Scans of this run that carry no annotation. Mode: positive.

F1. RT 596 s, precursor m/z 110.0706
MAJOR [>25%] at m/z 100.948	110.073.
MINOR [<25%] at m/z 82.939.

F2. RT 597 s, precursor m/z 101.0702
MAJOR [>25%] at m/z 101.069.
MINOR [<25%] at m/z 87.936	98.007	98.741.

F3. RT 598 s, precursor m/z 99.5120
MAJOR [>25%] at m/z 87.002	88.004	90.949	97.010.
MINOR [<25%] at m/z 98.005.

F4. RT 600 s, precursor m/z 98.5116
MAJOR [>25%] at m/z 87.002.
MINOR [<25%] at m/z 87.975	89.939	96.011	97.011.

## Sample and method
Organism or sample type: Homo sapiens
Acquired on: maXis
Preparation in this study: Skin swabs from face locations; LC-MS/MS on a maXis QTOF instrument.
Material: facial skin swab
Time: day 14, 0 hours after use
Treatment: Colgate facial cleanser
Dataset: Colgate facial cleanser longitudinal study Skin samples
